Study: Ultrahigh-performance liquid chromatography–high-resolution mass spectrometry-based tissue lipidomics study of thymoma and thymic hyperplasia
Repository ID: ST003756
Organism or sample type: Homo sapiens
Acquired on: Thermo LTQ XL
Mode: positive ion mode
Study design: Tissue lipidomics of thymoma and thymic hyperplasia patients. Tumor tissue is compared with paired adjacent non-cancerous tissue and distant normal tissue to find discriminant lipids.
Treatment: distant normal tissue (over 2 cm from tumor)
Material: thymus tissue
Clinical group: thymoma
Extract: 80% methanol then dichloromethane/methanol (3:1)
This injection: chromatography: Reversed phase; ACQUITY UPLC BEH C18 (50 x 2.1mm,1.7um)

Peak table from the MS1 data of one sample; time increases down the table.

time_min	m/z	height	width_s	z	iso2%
0.09	116.081	7.3e3	30	-	-
0.14	244.191	5.0e3	10	-	-
0.25	189.102	2.8e4	19	-	-
0.25	384.324	5.3e3	18	-	-
0.27	338.333	5.5e3	17	-	-
0.27	966.244	2.7e3	12	-	-
0.28	429.367	2.7e3	9	-	-
0.32	429.391	9.5e3	16	-	-
0.36	384.360	1.6e4	19	1	-
0.36	429.420	1.1e4	11	1	24
0.36	198.121	7.2e3	13	-	-
0.36	385.338	4.4e3	13	-	-
0.37	570.420	3.3e3	18	-	-
0.37	436.349	3.2e3	10	-	-
0.39	356.352	1.1e4	14	-	-
0.39	384.365	6.8e3	18	-	-
0.39	434.323	5.7e3	12	-	-
0.41	336.326	7.2e3	18	-	-
0.41	384.331	6.8e3	11	-	-
0.41	471.414	3.9e3	16	-	-
0.41	889.917	3.2e3	8	-	-
0.41	355.368	2.8e3	15	-	-
0.41	384.314	2.8e3	15	-	-
0.43	358.368	3.9e4	18	1	11
0.43	422.303	2.8e4	16	-	-
0.43	330.337	2.6e4	12	-	-
0.43	382.332	1.7e4	20	-	-
0.43	356.316	7.6e3	20	-	-
0.44	452.384	1.7e4	19	-	-
0.44	412.378	1.3e4	18	-	-
0.44	429.395	9.9e3	16	-	-
0.44	368.425	8.7e3	20	-	-
0.44	767.685	7.2e3	9	1	-
0.44	675.675	6.7e3	13	-	-
0.44	388.393	5.5e3	15	-	-
0.44	429.368	5.0e3	9	-	-
0.44	488.392	3.5e3	11	-	-
0.46	485.466	8.4e3	19	1	-
0.46	415.389	7.2e3	13	-	-
0.46	831.549	2.9e3	9	-	-
0.48	628.381	2.5e4	5	2	-
0.48	584.355	2.4e4	5	2	-
0.48	650.394	2.2e4	7	2	-
0.48	694.421	2.0e4	5	2	-
0.48	606.368	1.7e4	6	2	-
0.48	672.407	1.5e4	7	2	-
0.48	562.343	1.5e4	5	2	-
0.48	716.433	1.4e4	5	2	-
0.48	443.395	1.3e4	14	-	-
0.48	738.446	9.1e3	5	2	-
0.48	540.328	8.7e3	6	-	-
0.48	760.458	8.0e3	4	-	-
0.48	527.659	7.9e3	5	3	-
0.48	429.170	6.8e3	4	2	-
0.48	512.983	5.1e3	4	-	-
0.48	498.308	4.7e3	4	-	-
0.49	202.181	3.9e4	5	-	-
0.49	106.086	3.0e4	5	-	-
0.49	564.357	2.5e4	6	1	-
0.49	608.383	1.5e4	6	-	-
0.49	628.390	9.5e3	7	-	-
0.49	652.409	8.9e3	5	-	-
0.49	429.425	6.0e3	9	-	-
0.49	604.352	5.6e3	5	-	-
0.49	648.378	5.3e3	4	-	-
0.49	379.249	4.8e3	5	-	-
0.49	692.404	4.2e3	4	-	-
0.51	393.210	3.9e4	4	-	-
0.51	306.264	3.6e4	7	-	-
0.51	144.102	3.1e4	6	-	-
0.51	141.113	2.9e4	4	-	-
0.51	168.123	2.3e4	5	-	-
0.51	173.079	1.7e4	4	-	-
0.51	151.096	1.6e4	6	-	-
0.51	372.259	1.4e4	7	-	-
0.51	327.201	1.3e4	4	-	-
0.51	437.234	1.3e4	4	-	-
0.51	159.028	1.2e4	4	-	-
0.51	235.181	9.5e3	4	-	-
0.51	187.144	8.3e3	4	-	-
0.51	696.436	7.6e3	4	-	-
0.51	156.139	6.0e3	4	-	-
0.51	146.117	5.5e3	7	-	-
0.51	401.262	4.5e3	4	-	-
0.53	409.183	4.0e4	5	1	-
0.53	251.186	2.4e4	7	-	-
0.53	166.086	1.8e4	6	-	-
0.53	453.208	1.7e4	5	-	-
0.53	246.170	1.6e4	5	-	-
0.53	357.232	1.5e4	5	-	-
0.53	316.176	1.4e4	7	-	-
0.53	273.168	1.3e4	4	-	-
0.53	257.223	1.1e4	10	-	-
0.53	270.192	1.0e4	6	-	-
0.53	289.163	1.0e4	4	-	-
0.53	347.203	1.0e4	4	-	-
0.53	299.149	9.1e3	6	-	-
0.53	430.415	8.0e3	8	-	-
0.53	497.234	7.4e3	7	-	-
0.53	105.042	6.0e3	4	-	-
0.54	114.091	2.8e4	5	-	-
0.54	244.191	2.4e4	6	-	-
0.54	214.180	2.1e4	8	-	-
0.54	200.165	2.0e4	7	-	-
0.54	186.149	1.7e4	7	-	-
0.54	134.063	1.4e4	6	-	-
0.54	227.129	9.9e3	5	-	-
0.54	233.079	7.9e3	5	-	-
0.56	505.410	4.0e4	5	-	-
0.56	474.283	3.2e4	6	-	-
0.56	479.357	1.4e4	4	-	-
0.56	273.255	1.4e4	7	-	-
0.56	488.307	1.2e4	5	-	-
0.56	518.317	1.0e4	9	-	-
0.56	158.118	7.5e3	9	-	-
0.56	243.207	7.4e3	6	-	-
0.56	169.123	7.3e3	6	-	-
0.56	122.125	6.2e3	15	-	-
0.57	377.261	3.5e4	10	-	-
0.57	839.337	3.3e4	5	1	-
0.57	839.353	3.2e4	6	-	-
0.57	518.309	3.1e4	5	-	-
0.57	818.408	2.5e4	7	1	-
0.57	773.490	1.9e4	5	-	-
0.57	773.505	1.6e4	4	-	-
0.57	435.332	1.5e4	11	-	-
0.57	789.481	1.3e4	4	-	-
0.57	463.363	1.2e4	9	-	-
0.57	632.415	1.0e4	6	-	-
0.57	115.069	9.7e3	10	-	-
0.57	339.336	7.2e3	9	-	-
0.57	290.196	6.0e3	5	-	-
0.59	199.990	3.0e4	13	-	-
0.59	851.411	2.6e4	6	-	-
0.59	274.299	2.5e4	9	2	-
0.59	432.188	2.3e4	8	-	-
0.59	818.423	2.1e4	4	1	-
0.59	824.600	1.5e4	6	-	-
0.59	284.238	1.1e4	5	-	-
0.60	1143.790	4.0e4	6	1	36
0.60	199.987	3.3e4	8	-	-
0.60	660.446	2.9e4	4	-	-
0.60	334.295	2.2e4	12	-	-
0.60	502.278	1.9e4	11	-	-
0.60	789.465	1.8e4	6	-	-
0.60	966.230	1.7e4	10	-	-
0.60	799.948	1.7e4	10	-	-
0.60	338.328	1.5e4	6	-	-
0.60	450.377	1.4e4	6	-	-
0.60	530.232	1.2e4	13	-	-
0.60	618.389	1.2e4	11	-	-
0.60	241.559	1.0e4	11	-	-
0.60	198.203	1.0e4	15	-	-
0.60	476.263	8.5e3	12	-	-
0.60	315.505	8.2e3	11	-	-
0.60	190.863	8.1e3	5	-	-
0.60	524.629	6.6e3	9	-	-
0.62	199.992	3.3e4	7	-	-
0.62	693.550	3.1e4	6	1	-
0.62	751.509	2.5e4	6	-	-
0.62	108.061	2.5e4	8	-	-
0.62	478.381	2.3e4	9	-	-
0.62	429.436	2.0e4	10	-	-
0.62	377.257	1.8e4	5	-	-
0.62	416.206	1.5e4	7	-	-
0.62	229.200	1.5e4	6	-	-
0.62	177.127	1.3e4	10	-	-
0.62	1171.821	1.2e4	4	-	-
0.62	198.041	1.1e4	12	-	-
0.62	437.175	1.0e4	7	-	-
0.62	407.302	9.7e3	8	-	-
0.62	792.477	9.6e3	11	-	-
0.62	676.485	9.1e3	4	-	-
0.62	444.295	8.7e3	5	-	-
0.63	393.267	3.6e4	8	-	-
0.63	266.285	3.0e4	9	-	-
0.63	446.252	2.7e4	9	-	-
0.63	376.250	2.2e4	7	-	-
0.63	641.534	2.1e4	6	-	-
0.63	116.052	1.9e4	7	-	-
0.63	588.430	1.7e4	7	-	-
0.63	852.413	1.5e4	6	-	-
0.63	421.339	1.3e4	5	-	-
0.63	600.424	1.2e4	5	-	-
0.63	377.251	1.2e4	9	-	-
0.63	621.274	1.0e4	6	-	-
0.63	151.035	9.4e3	15	-	-
0.63	825.603	8.5e3	6	-	-
0.63	199.984	8.2e3	13	-	-
0.65	432.209	3.5e4	10	1	-
0.65	432.272	3.0e4	9	-	-
0.65	605.497	2.9e4	6	-	-
0.65	1024.776	2.3e4	6	1	-
0.65	432.199	2.2e4	10	-	-
0.65	273.494	2.1e4	12	-	-
0.65	186.222	2.0e4	8	-	-
0.65	312.160	2.0e4	9	-	-
0.65	460.242	1.9e4	4	-	-
0.65	460.301	1.7e4	10	-	-
0.65	460.237	1.7e4	9	-	-
